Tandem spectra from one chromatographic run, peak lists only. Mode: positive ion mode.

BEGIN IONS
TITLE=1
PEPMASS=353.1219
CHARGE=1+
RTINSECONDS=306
187.0754 75
201.0906 91
215.0709 80
229.0854 78
247.0964 105
257.1170 78
261.0756 75
261.1119 98
275.0916 105
275.1234 99
289.1440 126
307.1173 93
307.1540 85
317.1404 95
321.0961 95
335.1134 147
335.1442 151
353.1208 999
END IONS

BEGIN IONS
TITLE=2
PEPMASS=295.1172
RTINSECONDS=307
147.0805 127
161.0963 178
175.0753 181
175.1115 122
189.0911 251
189.1270 116
203.1066 199
207.1019 123
217.0860 229
231.1020 183
235.0968 225
235.1321 115
249.1122 240
249.1485 132
263.0913 155
277.1070 224
277.1425 163
295.1158 999
END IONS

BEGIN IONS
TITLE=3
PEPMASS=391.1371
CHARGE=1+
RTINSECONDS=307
149.0234 999
167.0339 103
313.1074 24
331.1174 21
359.1121 20
373.1284 48
373.1660 27
391.1367 550
END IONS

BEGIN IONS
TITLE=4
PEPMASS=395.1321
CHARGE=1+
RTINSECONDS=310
109.0646 57
229.0857 59
229.1223 55
243.1014 73
257.0801 56
299.1280 56
313.1428 56
317.1030 69
331.1173 58
331.1537 78
335.1125 65
349.1270 73
349.1653 62
359.1490 77
363.1072 77
377.1183 110
377.1638 121
395.1310 999
END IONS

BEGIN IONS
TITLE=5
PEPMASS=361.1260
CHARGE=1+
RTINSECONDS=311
153.0550 25
201.0911 31
241.1226 26
255.0646 22
255.1384 26
266.1101 32
280.1259 23
301.0739 25
301.1079 31
312.1126 22
315.0865 22
315.1227 27
315.1574 30
320.1180 26
326.1324 35
343.1168 48
343.1555 30
361.1260 999
END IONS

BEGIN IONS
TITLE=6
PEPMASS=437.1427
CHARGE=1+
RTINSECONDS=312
93.0695 407
139.0758 408
175.0748 490
253.1232 504
255.1019 422
259.0949 409
271.0950 437
285.1123 454
313.1082 697
313.1434 561
341.1030 494
341.1392 672
359.1118 483
373.1670 525
375.1418 521
402.0789 407
405.1167 916
419.1317 999
END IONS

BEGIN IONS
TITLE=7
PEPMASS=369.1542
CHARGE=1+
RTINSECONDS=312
199.1129 184
213.0913 184
217.1227 181
227.1072 230
231.1013 324
233.1167 186
245.0806 199
245.1170 265
263.1275 236
273.1122 389
277.1058 206
291.1223 348
305.1378 360
333.1330 254
337.1277 400
351.1036 213
351.1434 486
369.1570 999
END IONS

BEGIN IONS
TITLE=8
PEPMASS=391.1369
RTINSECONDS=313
149.0234 999
167.0340 96
327.1596 21
329.1376 20
345.1707 22
359.0743 21
359.1144 24
373.1265 47
373.1648 24
391.1364 545
END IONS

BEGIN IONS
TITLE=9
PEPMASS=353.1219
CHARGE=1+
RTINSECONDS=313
187.0755 74
187.1118 77
201.0903 94
215.1070 84
229.1227 125
233.1170 73
247.0971 84
257.0818 78
261.1127 79
275.0957 103
275.1264 108
289.1069 79
289.1433 108
317.1387 100
321.0962 96
335.1143 131
335.1509 138
353.1209 999
END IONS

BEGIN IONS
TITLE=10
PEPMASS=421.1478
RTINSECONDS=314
147.0803 45
185.0964 41
269.1175 50
283.0985 35
283.1319 38
297.1146 38
325.0707 39
343.0818 40
343.1184 56
357.0978 49
359.1489 40
371.1157 34
375.1807 52
389.0827 47
389.1256 36
403.1357 44
403.1768 64
421.1478 999
END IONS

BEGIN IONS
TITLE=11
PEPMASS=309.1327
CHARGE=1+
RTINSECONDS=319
161.0965 80
175.0759 89
175.1117 109
185.0959 94
189.0910 141
203.1066 189
217.0862 93
217.1214 110
231.1015 195
235.0955 81
245.1168 169
249.1115 162
259.0965 84
263.1277 171
277.1075 90
291.1225 179
291.1585 90
309.1314 999
END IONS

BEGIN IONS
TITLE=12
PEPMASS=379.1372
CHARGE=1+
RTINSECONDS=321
199.1117 38
213.0915 42
227.1073 32
231.1024 30
273.1111 42
287.1282 35
301.0709 33
301.1072 46
301.1430 31
315.1234 34
315.1591 37
319.1176 43
329.0695 31
333.1324 42
347.1128 49
361.1331 77
361.1633 83
379.1363 999
END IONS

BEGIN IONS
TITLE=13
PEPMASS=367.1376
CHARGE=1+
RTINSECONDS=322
201.0911 65
203.1065 59
215.1070 78
243.1022 76
247.0969 57
261.1131 79
271.0963 86
275.0917 61
275.1279 61
289.1067 110
303.1227 96
307.1177 56
321.1326 60
331.1541 89
335.1118 99
349.1284 119
349.1604 98
367.1364 999
END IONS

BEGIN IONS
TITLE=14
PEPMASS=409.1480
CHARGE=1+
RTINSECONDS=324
257.0808 48
271.0970 62
285.1132 50
285.1470 50
303.1237 49
313.1073 55
331.0829 45
331.1174 61
345.1338 52
349.1277 61
359.1111 52
363.1443 89
365.1207 50
373.1656 44
377.1214 84
391.1409 107
391.1786 48
409.1466 999
END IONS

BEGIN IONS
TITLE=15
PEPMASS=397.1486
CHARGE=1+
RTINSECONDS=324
163.0752 88
201.0916 93
213.0915 116
245.0806 88
259.0965 89
273.1129 183
287.0924 114
287.1289 89
301.0731 85
301.1072 136
305.1388 97
319.1169 151
329.1034 101
347.1108 102
351.1456 198
365.1227 169
379.1384 197
397.1463 999
END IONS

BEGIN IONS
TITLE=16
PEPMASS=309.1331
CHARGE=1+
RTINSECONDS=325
117.0910 527
161.0961 149
175.0755 105
175.1119 122
185.0964 137
189.0912 175
203.1069 198
217.0863 114
217.1222 156
221.1171 107
231.1013 264
245.1171 158
249.1119 194
263.1280 225
277.1069 125
291.1230 225
291.1587 107
309.1313 999
END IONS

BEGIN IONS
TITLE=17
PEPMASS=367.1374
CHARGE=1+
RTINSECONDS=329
201.0912 61
215.1067 63
229.0864 74
229.1229 58
243.1019 83
257.1179 51
261.1117 74
271.0959 67
289.1074 106
289.1429 56
303.1586 55
307.1176 67
317.1022 64
321.1326 82
335.1123 81
349.1283 115
349.1640 91
367.1364 999
END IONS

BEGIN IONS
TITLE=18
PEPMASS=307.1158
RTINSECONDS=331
173.0962 85
187.1117 64
201.0910 77
215.1070 52
219.1013 51
229.0855 60
229.1227 64
233.1180 49
247.0601 47
247.0961 77
247.1331 77
261.1120 61
261.1493 79
271.1325 48
275.0906 67
289.1064 86
289.1431 102
307.1156 999
END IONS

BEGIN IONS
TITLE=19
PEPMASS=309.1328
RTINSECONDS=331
117.0910 604
161.0963 113
175.0752 87
175.1120 112
189.0910 120
203.0708 83
203.1066 171
217.0868 89
217.1224 119
231.1016 231
245.1173 178
249.1125 172
259.0966 91
263.1277 197
277.1070 125
291.1225 186
291.1584 132
309.1313 999
END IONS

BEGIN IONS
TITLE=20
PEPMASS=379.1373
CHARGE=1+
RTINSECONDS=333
213.0914 37
231.1010 38
241.1221 36
255.1014 33
269.1163 32
273.1129 45
287.1288 44
301.0710 35
301.1073 52
301.1440 43
315.1583 47
333.1327 41
333.1691 35
343.1542 46
347.1114 54
361.1289 81
361.1636 84
379.1360 999
END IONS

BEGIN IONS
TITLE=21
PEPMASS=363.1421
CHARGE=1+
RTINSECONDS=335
215.1073 31
229.1228 30
257.0808 31
257.1173 37
271.1326 31
285.0769 40
285.1128 33
299.1275 33
299.1648 31
303.0861 30
303.1226 37
317.1381 46
317.1758 35
327.1593 35
331.1168 38
345.1355 56
345.1678 62
363.1416 999
END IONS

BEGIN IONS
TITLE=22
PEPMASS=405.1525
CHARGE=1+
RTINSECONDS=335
135.0809 44
215.0702 36
239.1063 39
281.1178 46
299.0566 35
299.1260 34
313.1456 38
327.0864 35
327.1223 44
341.1388 37
341.1750 47
343.1518 36
359.1095 38
359.1484 43
387.1015 40
387.1425 77
387.1819 57
405.1522 999
END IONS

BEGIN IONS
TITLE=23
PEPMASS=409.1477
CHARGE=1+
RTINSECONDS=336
227.1079 59
243.1022 56
253.1224 61
271.0956 61
271.1323 60
285.1480 54
313.1436 62
317.1384 55
331.1176 74
331.1532 59
345.1314 63
345.1696 61
347.1462 68
349.1282 56
373.1656 58
377.1220 89
391.1377 130
409.1463 999
END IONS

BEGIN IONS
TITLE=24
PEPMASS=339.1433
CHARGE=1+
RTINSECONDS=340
173.0956 140
187.1122 144
201.0906 137
215.1065 151
219.1013 142
229.0858 100
233.1171 197
243.1020 151
247.0961 144
261.1123 286
261.1479 100
275.1280 187
279.1227 169
289.1074 167
293.1381 180
307.1170 163
321.1332 197
339.1417 999
END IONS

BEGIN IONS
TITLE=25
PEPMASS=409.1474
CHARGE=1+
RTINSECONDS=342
153.0546 40
243.1019 41
255.1014 47
271.0966 49
271.1329 57
285.1136 42
285.1464 56
287.1278 52
303.1232 51
313.1070 57
317.1391 48
331.1173 75
345.1699 60
373.1658 55
377.1215 105
391.1356 93
391.1757 82
409.1460 999
END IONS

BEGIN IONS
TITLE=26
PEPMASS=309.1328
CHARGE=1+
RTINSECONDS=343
161.0962 94
175.0750 98
175.1118 98
189.0910 145
203.1067 160
213.0910 81
217.0863 136
217.1220 103
221.1167 84
231.1013 244
245.1173 125
249.1127 178
259.0969 99
263.1280 189
277.1069 119
291.1225 193
291.1590 122
309.1314 999
END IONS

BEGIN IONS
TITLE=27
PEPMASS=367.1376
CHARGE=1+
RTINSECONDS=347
233.1172 54
243.1014 73
247.0963 50
261.1128 63
271.0972 46
271.1320 65
275.0921 46
275.1279 46
289.1068 88
289.1431 66
303.1586 70
307.1164 68
317.1016 48
321.1330 47
335.1113 64
349.1268 102
349.1656 71
367.1358 999
END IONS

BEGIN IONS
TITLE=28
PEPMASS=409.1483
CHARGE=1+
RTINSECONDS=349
95.0489 54
267.1358 53
271.0952 66
285.1114 57
285.1474 47
289.1055 50
313.1421 59
317.1018 59
331.0811 55
331.1174 80
331.1530 74
345.1703 51
349.0901 47
373.1644 50
377.1219 59
391.1373 123
391.1766 57
409.1451 999
END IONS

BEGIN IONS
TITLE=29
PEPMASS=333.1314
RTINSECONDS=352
135.0802 27
159.0812 29
213.0901 32
227.1069 37
231.1012 42
241.1225 34
245.1171 27
255.0643 29
255.1014 30
269.1169 32
273.0750 29
273.1115 31
287.1273 54
301.1053 29
315.0851 42
315.1215 55
315.1595 59
333.1311 999
END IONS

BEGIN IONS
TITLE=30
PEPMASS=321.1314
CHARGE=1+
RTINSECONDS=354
173.0963 53
201.0916 54
215.1065 63
229.1221 68
233.1171 46
243.0644 48
243.1018 65
257.1170 41
257.1539 48
261.0757 40
261.1101 70
275.1303 66
275.1644 54
285.1479 44
289.1073 59
303.1225 92
303.1588 70
321.1312 999
END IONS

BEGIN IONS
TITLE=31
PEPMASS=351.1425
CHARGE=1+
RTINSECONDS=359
199.1121 41
227.1062 61
231.1022 43
245.1173 70
255.1014 38
259.0967 43
259.1332 46
273.1117 68
273.1480 51
287.1281 71
287.1641 52
291.1222 74
305.1383 70
315.1592 47
319.1169 63
333.1324 80
333.1691 54
351.1417 999
END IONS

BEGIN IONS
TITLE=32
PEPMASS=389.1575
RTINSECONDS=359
99.0439 32
121.0646 41
159.0804 28
243.1001 30
255.1014 27
269.1542 28
283.0998 31
283.1319 28
325.1783 34
329.1386 39
343.1179 27
343.1541 42
343.1909 29
357.0981 40
357.1342 39
371.1478 54
371.1866 44
389.1580 999
END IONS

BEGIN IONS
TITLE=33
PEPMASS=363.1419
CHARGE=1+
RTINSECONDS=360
201.0911 27
215.1072 31
243.1382 26
257.1177 38
271.0973 32
285.0758 35
285.1130 44
285.1486 34
299.1274 36
299.1639 34
303.0880 27
303.1229 44
317.1375 32
327.1608 29
331.1183 36
345.1367 65
345.1642 63
363.1415 999
END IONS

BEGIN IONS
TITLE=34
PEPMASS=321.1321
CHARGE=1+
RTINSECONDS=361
173.0964 49
201.1272 35
215.1071 68
229.0859 37
233.1168 40
243.1014 73
243.1380 34
257.1180 41
257.1541 38
261.0758 36
261.1112 80
275.1280 68
275.1648 48
285.1493 38
289.1074 54
303.1226 76
303.1595 74
321.1310 999
END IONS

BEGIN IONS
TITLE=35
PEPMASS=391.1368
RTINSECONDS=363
149.0233 999
167.0339 90
345.1679 21
373.1268 23
373.1678 45
391.1354 510
END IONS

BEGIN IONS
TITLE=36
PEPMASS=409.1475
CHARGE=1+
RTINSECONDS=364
109.0643 52
243.1014 45
257.1164 43
285.1101 66
285.1466 53
289.1440 47
299.0887 48
313.1411 55
317.1364 48
327.1565 51
331.1163 64
345.1674 51
347.1456 46
363.1401 49
377.1226 101
391.1325 62
391.1761 46
409.1433 999
END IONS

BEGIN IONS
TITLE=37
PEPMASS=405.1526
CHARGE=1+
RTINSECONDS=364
99.0444 31
147.0807 30
299.0941 29
299.1265 27
313.1432 34
327.1229 49
327.1607 38
341.1727 35
343.1522 28
345.1341 28
359.1449 36
359.1854 32
364.1430 32
369.1695 40
373.1276 41
387.1425 56
387.1821 39
405.1520 999
END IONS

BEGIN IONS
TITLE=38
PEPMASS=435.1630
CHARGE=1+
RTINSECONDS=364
109.0650 54
121.0649 55
137.0597 43
149.0965 41
151.0752 38
295.1332 45
297.1138 44
311.1283 60
329.1393 46
329.1746 39
339.1599 52
343.1181 45
373.1641 75
389.1558 37
389.2008 40
403.1396 74
417.1545 61
435.1642 999
END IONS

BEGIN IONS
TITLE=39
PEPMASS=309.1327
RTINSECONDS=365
161.0963 171
175.0752 138
189.0911 286
203.1068 324
207.1016 123
213.0915 156
217.0871 139
217.1221 179
231.1017 342
231.1375 145
235.0971 130
245.1174 132
249.1122 327
263.1282 157
277.1069 243
291.1227 214
291.1589 220
309.1314 999
END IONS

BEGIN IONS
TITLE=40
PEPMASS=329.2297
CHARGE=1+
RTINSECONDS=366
135.0802 49
163.0752 54
173.0964 52
177.0908 63
181.0860 51
191.0705 55
191.1068 63
195.1014 51
205.0859 38
205.1222 58
215.1066 48
219.1016 82
233.1171 76
237.1119 38
251.1272 51
279.1232 44
294.1400 45
329.2297 999
END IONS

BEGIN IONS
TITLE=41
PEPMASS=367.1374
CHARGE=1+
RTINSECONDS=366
201.0909 48
215.1067 67
229.0862 56
229.1226 49
247.0966 55
257.1173 51
261.1121 52
271.1327 59
275.1275 47
289.1067 74
289.1427 96
303.1590 62
317.1389 77
331.1537 54
335.1115 95
349.1266 67
349.1651 103
367.1362 999
END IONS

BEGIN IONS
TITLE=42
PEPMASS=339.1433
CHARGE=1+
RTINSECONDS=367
173.0959 103
177.0913 100
187.1118 96
201.0908 113
215.1066 128
219.1018 141
233.1176 132
243.1019 105
247.0969 100
261.1129 179
275.1270 90
279.1231 130
289.1068 101
293.1384 120
307.1176 132
321.1333 156
321.1704 98
339.1417 999
END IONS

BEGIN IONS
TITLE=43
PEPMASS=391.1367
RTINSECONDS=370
149.0234 999
167.0340 101
253.1236 21
313.1086 21
313.1438 30
327.1584 21
331.1168 22
331.1533 20
345.1704 28
347.1469 22
359.1508 21
373.1268 32
373.1647 40
391.1354 545
END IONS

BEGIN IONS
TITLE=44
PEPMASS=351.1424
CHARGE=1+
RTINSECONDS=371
175.1120 47
199.1117 46
203.1069 52
217.1229 50
227.1077 58
231.1019 47
245.1171 86
259.0966 46
259.1332 57
273.1119 91
287.1272 54
291.1223 67
305.1385 87
305.1746 47
319.1169 73
333.1318 86
333.1688 75
351.1416 999
END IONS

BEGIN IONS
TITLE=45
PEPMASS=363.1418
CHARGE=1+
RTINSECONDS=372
87.0443 30
201.0914 28
243.1014 28
243.1396 28
257.1172 29
271.0966 31
285.1123 50
285.1480 28
299.1647 30
303.1223 30
313.0691 28
317.1385 36
322.1341 28
327.1590 31
331.1175 51
345.1324 61
345.1685 70
363.1416 999
END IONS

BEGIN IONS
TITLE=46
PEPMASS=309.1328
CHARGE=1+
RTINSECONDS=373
101.0597 143
161.0964 141
175.1110 121
185.0960 132
189.0913 221
189.1281 116
203.1065 233
221.1171 126
231.1019 257
231.1376 174
245.1179 155
249.1127 251
249.1489 145
263.1271 197
277.1075 162
291.1226 247
291.1591 200
309.1314 999
END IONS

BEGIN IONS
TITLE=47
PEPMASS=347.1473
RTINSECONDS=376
199.1121 37
213.0551 36
227.1068 42
241.1217 39
255.1380 36
269.1181 50
273.1121 39
283.1325 51
287.0917 43
287.1280 37
301.1436 74
301.1801 41
315.0861 56
315.1230 40
329.1013 42
329.1377 58
329.1758 54
347.1471 999
END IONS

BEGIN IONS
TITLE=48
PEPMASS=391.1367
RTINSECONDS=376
149.0234 999
167.0341 97
313.1087 20
313.1439 27
331.1174 24
341.1386 20
345.1698 33
347.1462 21
373.1257 21
373.1642 44
391.1353 522
END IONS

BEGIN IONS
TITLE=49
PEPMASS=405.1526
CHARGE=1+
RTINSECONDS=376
119.0854 29
159.0804 27
173.0958 37
211.1122 41
281.0793 29
317.1366 29
341.1385 38
345.0953 31
345.1344 32
355.0810 32
359.1472 40
359.1857 39
361.1623 43
369.1307 29
373.1265 43
387.1414 71
387.1816 48
405.1518 999
END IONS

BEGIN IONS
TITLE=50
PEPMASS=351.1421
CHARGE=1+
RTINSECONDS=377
203.1064 44
213.0914 48
217.1226 44
231.1017 63
245.1170 67
255.1017 41
259.0969 42
269.1533 42
273.1120 112
273.1482 65
287.1286 52
287.1643 49
291.1224 77
315.1589 49
319.1174 73
333.1321 67
333.1654 70
351.1414 999
END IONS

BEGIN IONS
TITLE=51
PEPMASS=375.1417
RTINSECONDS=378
163.0755 21
187.1111 21
195.1188 21
255.1017 30
269.1558 21
287.1280 26
297.1113 33
297.1473 21
311.1647 26
315.0860 36
315.1239 38
329.1387 43
329.1759 32
343.1186 40
357.0948 26
357.1326 38
357.1698 53
375.1418 999
END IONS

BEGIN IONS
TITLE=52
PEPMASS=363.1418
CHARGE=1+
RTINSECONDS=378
215.1065 27
229.1224 29
271.0601 26
285.0760 41
285.1125 43
285.1486 28
299.1643 29
303.0866 26
303.1233 34
303.1595 34
313.1440 27
317.1382 41
317.1746 31
319.1513 27
331.1179 30
345.1339 51
345.1711 67
363.1415 999
END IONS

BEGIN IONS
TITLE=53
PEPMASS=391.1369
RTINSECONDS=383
149.0234 999
167.0342 122
295.0966 22
299.1282 24
313.1440 21
327.1590 21
345.1696 31
347.1458 27
359.1105 22
359.1482 25
373.1270 21
373.1660 47
391.1349 536
END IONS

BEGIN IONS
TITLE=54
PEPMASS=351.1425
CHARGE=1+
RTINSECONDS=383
157.1013 48
171.1169 48
185.0965 50
199.1119 49
227.1066 47
231.1018 49
245.1176 83
259.1340 63
273.1123 95
287.1284 53
287.1643 48
291.1230 89
301.1438 46
305.1388 56
319.1168 72
333.1323 75
333.1700 87
351.1417 999
END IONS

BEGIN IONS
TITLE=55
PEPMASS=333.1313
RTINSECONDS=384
173.0962 33
185.0963 32
213.0915 46
227.1069 56
227.1437 33
241.1234 36
255.1020 49
255.1376 38
269.1540 40
273.0761 43
273.1127 70
273.1486 33
287.1275 45
287.1642 60
301.1147 62
315.1225 59
315.1589 62
333.1313 999
END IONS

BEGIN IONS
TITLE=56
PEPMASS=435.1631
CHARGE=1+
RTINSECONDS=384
83.0492 36
125.0597 36
137.0592 39
137.0957 41
283.1334 37
297.1131 49
311.1275 37
339.1200 51
343.1549 36
357.1323 48
357.1702 56
371.1459 47
371.1860 40
373.1631 43
391.1728 50
403.1391 43
417.1503 81
435.1611 999
END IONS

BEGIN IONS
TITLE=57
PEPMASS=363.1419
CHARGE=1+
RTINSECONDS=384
215.1063 34
243.0661 29
243.1020 39
271.1323 28
285.1117 39
285.1478 38
299.1287 28
299.1640 44
303.1227 43
303.1602 32
317.1381 46
317.1749 55
319.1515 29
327.1596 28
331.1169 43
345.1371 67
345.1678 68
363.1415 999
END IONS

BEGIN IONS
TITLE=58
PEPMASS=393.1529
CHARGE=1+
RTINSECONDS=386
287.1280 37
297.1122 40
297.1486 33
301.1079 42
301.1440 42
315.1234 61
315.1591 33
329.1382 32
329.1745 39
331.1522 33
333.1323 37
343.1549 34
347.1480 34
347.1842 35
361.1277 39
375.1416 74
375.1812 51
393.1521 999
END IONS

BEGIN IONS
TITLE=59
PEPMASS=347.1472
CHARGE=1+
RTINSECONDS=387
97.0649 36
135.0803 35
201.0903 33
227.0701 34
227.1075 36
241.1225 62
269.0812 46
269.1172 45
269.1512 33
287.0931 33
297.1111 35
301.1443 57
311.1647 39
315.1237 40
329.1006 39
329.1377 66
329.1747 62
347.1470 999
END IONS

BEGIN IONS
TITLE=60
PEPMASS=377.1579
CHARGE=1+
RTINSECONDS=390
205.0863 34
239.1060 39
253.1238 39
257.1180 34
271.1322 43
281.1163 33
285.1108 35
299.0923 49
299.1281 75
313.1796 44
315.1578 36
331.1542 54
333.1318 35
341.1372 38
345.0950 48
359.1485 91
359.1871 37
377.1580 999
END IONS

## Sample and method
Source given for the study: environmental samples
Mass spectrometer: Q Exactive
Study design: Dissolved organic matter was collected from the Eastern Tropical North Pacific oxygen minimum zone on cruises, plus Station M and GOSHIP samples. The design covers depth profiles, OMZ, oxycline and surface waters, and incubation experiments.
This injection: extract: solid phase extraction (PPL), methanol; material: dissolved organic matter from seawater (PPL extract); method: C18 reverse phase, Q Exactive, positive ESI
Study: Lab ETNP 2017 and 2018
Tags: DOM, marine metabolomes
MassIVE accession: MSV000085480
